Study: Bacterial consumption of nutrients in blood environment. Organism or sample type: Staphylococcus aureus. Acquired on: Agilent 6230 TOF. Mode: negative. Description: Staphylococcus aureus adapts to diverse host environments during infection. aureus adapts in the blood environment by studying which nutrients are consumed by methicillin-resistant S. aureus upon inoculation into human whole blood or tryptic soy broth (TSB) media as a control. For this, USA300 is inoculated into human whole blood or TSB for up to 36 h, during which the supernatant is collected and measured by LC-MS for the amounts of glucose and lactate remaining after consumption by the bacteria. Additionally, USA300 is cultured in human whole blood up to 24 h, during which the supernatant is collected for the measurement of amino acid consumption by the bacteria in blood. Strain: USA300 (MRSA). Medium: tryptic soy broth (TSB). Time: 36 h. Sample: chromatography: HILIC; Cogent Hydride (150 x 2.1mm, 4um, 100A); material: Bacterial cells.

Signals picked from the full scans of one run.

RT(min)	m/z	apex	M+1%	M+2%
1.12	165.054	1.9e6	10	-
1.12	201.031	1.5e6	10	35
1.12	244.081	3.3e5	-	-
1.12	258.097	1.9e5	-	-
1.12	535.109	1.4e5	-	-
1.12	280.061	8.8e4	-	-
1.12	343.149	8.2e4	-	-
1.12	270.090	7.9e4	-	-
1.12	294.075	5.5e4	-	-
1.12	230.099	5.4e4	-	-
1.14	131.070	2.1e6	7	-
1.14	167.047	1.9e6	7	35
1.14	565.120	1.7e5	28	-
1.14	263.148	1.0e5	-	-
1.14	220.027	7.9e4	-	-
1.16	373.124	1.9e5	21	-
1.16	236.094	1.8e5	-	-
1.16	595.130	1.6e5	30	-
1.16	217.028	1.1e5	-	-
1.16	268.093	7.9e4	-	-
1.17	103.003	2.8e6	4	-
1.17	315.119	1.9e6	16	-
1.17	117.053	6.0e5	-	-
1.17	59.014	4.9e5	-	-
1.17	175.023	4.8e5	-	-
1.17	153.031	3.7e5	-	-
1.17	272.069	3.4e5	-	-
1.17	216.051	2.1e5	-	-
1.17	516.183	2.1e5	27	9
1.17	340.102	1.8e5	19	-
1.17	274.064	1.7e5	-	-
1.17	135.970	1.7e5	-	-
1.17	145.013	1.6e5	-	-
1.17	189.004	1.6e5	-	-
1.17	181.049	1.5e5	-	-
1.17	238.986	1.3e5	-	-
1.17	149.027	1.2e5	-	-
1.17	631.246	1.2e5	-	-
1.17	187.021	1.2e5	-	-
1.17	355.067	1.1e5	-	-
1.17	185.003	1.1e5	-	-
1.17	481.151	9.3e4	-	-
1.17	138.969	9.2e4	-	-
1.17	541.167	8.5e4	-	-
1.17	239.982	5.4e4	-	-
1.19	117.019	1.0e6	5	-
1.19	238.084	8.6e5	11	36
1.19	202.107	3.7e5	11	-
1.19	168.980	1.2e5	-	-
1.19	205.034	9.6e4	-	-
1.19	152.992	7.2e4	-	-
1.19	87.008	6.8e4	-	-
1.19	313.057	5.6e4	-	-
1.19	73.029	5.4e4	-	-
1.21	208.073	2.7e5	-	-
1.21	139.015	1.8e5	-	-
1.21	161.045	1.6e5	-	-
1.21	172.096	1.4e5	-	-
1.21	359.061	1.1e5	17	-
1.22	191.018	2.0e7	8	2
1.22	405.028	2.0e5	-	-
1.22	111.007	1.5e5	8	-
1.22	224.067	1.0e5	-	-
1.22	389.073	6.5e4	-	-
1.22	188.090	5.7e4	-	-
1.24	504.148	8.2e4	28	-
1.24	833.270	6.1e4	40	-
1.24	608.158	5.6e4	-	-
1.26	416.131	5.9e5	20	6
1.26	147.029	4.0e5	-	-
1.26	646.256	1.6e5	33	8
1.26	347.143	6.3e4	-	-
1.26	226.034	6.1e4	-	-
1.27	210.053	2.6e5	-	-
1.27	177.039	2.3e5	-	-
1.27	180.043	1.8e5	-	-
1.27	179.054	1.6e5	-	-
1.27	144.065	1.2e5	-	-
1.27	133.013	1.2e5	-	-
1.27	212.049	8.9e4	-	-
1.27	213.016	7.7e4	-	-
1.29	89.024	3.0e6	4	-
1.29	125.000	2.9e6	4	33
1.29	134.864	4.7e5	-	-
1.29	133.049	4.7e5	6	-
1.29	132.867	4.3e5	-	-
1.29	196.037	1.8e5	-	-
1.29	136.861	1.7e5	-	-
1.29	160.060	1.2e5	-	-
1.29	197.806	1.1e5	-	-
1.29	195.809	9.0e4	-	-
1.29	198.033	6.4e4	-	-
1.31	187.041	2.6e6	-	-
1.31	183.042	9.3e5	8	39
1.31	147.064	8.8e5	7	-
1.31	186.044	6.7e5	-	-
1.31	188.050	2.6e5	-	-
1.31	130.049	6.6e4	-	-
1.31	289.039	5.3e4	-	-
1.32	119.034	5.2e5	5	-
1.32	217.050	9.1e4	-	-
1.32	189.046	6.1e4	-	-
1.32	157.011	6.1e4	-	-
1.32	267.106	6.0e4	-	-
1.32	295.135	5.9e4	-	-
1.34	245.082	1.3e5	-	-
1.36	218.065	1.4e5	-	-
1.37	174.040	1.4e6	-	-
1.37	276.106	1.5e5	-	-
1.37	279.092	7.8e4	-	-
1.37	204.049	6.7e4	-	-
1.39	774.329	5.6e4	-	-
1.44	514.108	5.3e4	-	-
1.47	175.039	1.6e5	-	-
1.49	365.049	9.4e4	-	-
1.49	433.086	6.2e4	-	-
1.51	155.010	3.2e5	6	21
1.51	646.257	2.7e5	32	-
1.51	215.065	1.3e5	-	-
1.51	176.053	1.0e5	-	-
1.51	248.075	1.0e5	-	-
1.51	369.044	7.5e4	-	-
1.52	443.176	4.2e5	24	-
1.52	468.146	2.1e5	-	-
1.52	311.079	2.1e5	-	-
1.52	404.146	1.7e5	-	-
1.52	271.992	1.1e5	-	-
1.52	541.160	7.5e4	-	-
1.52	288.980	6.9e4	-	-
1.54	355.064	1.5e6	-	-
1.54	483.245	9.7e5	-	-
1.54	277.095	7.0e5	-	-
1.54	241.118	4.0e5	-	-
1.54	376.162	2.1e5	-	-
1.54	238.986	1.0e5	-	-
1.54	550.224	9.8e4	-	-
1.54	377.156	8.4e4	-	-
1.54	166.964	7.7e4	-	-
1.56	257.077	8.1e6	12	4
1.56	128.034	6.1e6	7	1
1.56	112.936	4.0e6	-	-
1.56	370.161	2.0e6	21	-
1.56	469.229	1.1e6	25	-
1.56	223.044	4.0e5	-	-
1.56	114.933	3.8e5	-	-
1.56	339.094	2.9e5	-	-
1.56	168.981	2.3e5	-	-
1.56	144.029	1.2e5	-	-
1.56	273.073	1.1e5	-	-
1.56	473.158	8.4e4	28	-
1.56	113.936	8.1e4	-	-
1.56	476.154	7.4e4	-	-
1.57	164.011	3.1e6	-	-
1.57	356.146	2.8e6	18	3
1.57	209.029	2.7e6	8	2
1.57	226.011	1.6e6	-	-
1.57	166.008	1.0e6	8	-
1.57	487.186	6.3e5	27	11
1.57	275.088	3.4e5	-	-
1.57	373.023	2.3e5	-	-
1.57	242.025	2.0e5	-	-
1.57	357.054	2.0e5	-	-
1.57	584.257	1.4e5	-	-
1.57	554.282	1.4e5	-	-
1.57	197.013	8.2e4	-	-
1.57	405.150	6.7e4	-	-
1.57	163.059	6.4e4	-	-
1.57	136.989	5.9e4	-	-
1.57	536.207	5.8e4	-	-
1.59	455.214	1.6e6	24	-
1.59	263.079	1.3e6	-	-
1.59	341.048	1.2e6	15	12
1.59	325.080	1.2e6	13	3
1.59	135.029	7.3e5	-	-
1.59	146.045	5.3e5	7	-
1.59	265.076	4.5e5	13	-
1.59	499.203	3.9e5	26	-
1.59	374.155	2.0e5	23	-
1.59	295.051	1.6e5	-	-
1.59	440.117	1.3e5	-	-
1.59	468.138	1.3e5	-	-
1.59	427.182	9.5e4	-	-
1.59	228.105	9.4e4	-	-
1.59	173.008	8.9e4	-	-
1.59	424.146	7.9e4	-	-
1.59	365.104	6.7e4	-	-
1.59	431.176	6.3e4	-	-
1.59	655.296	5.9e4	-	-
1.61	237.984	6.6e5	-	-
1.61	597.181	3.2e5	29	-
1.61	135.970	3.2e5	-	-
1.61	149.044	2.4e5	5	-
1.61	244.022	2.2e5	9	-
1.61	419.067	2.1e5	15	-
1.61	182.021	2.1e5	-	-
1.61	454.122	1.9e5	-	-
1.61	463.160	9.4e4	32	44
1.61	522.192	8.4e4	29	-
1.61	184.018	8.3e4	-	-
1.61	353.057	8.1e4	-	-
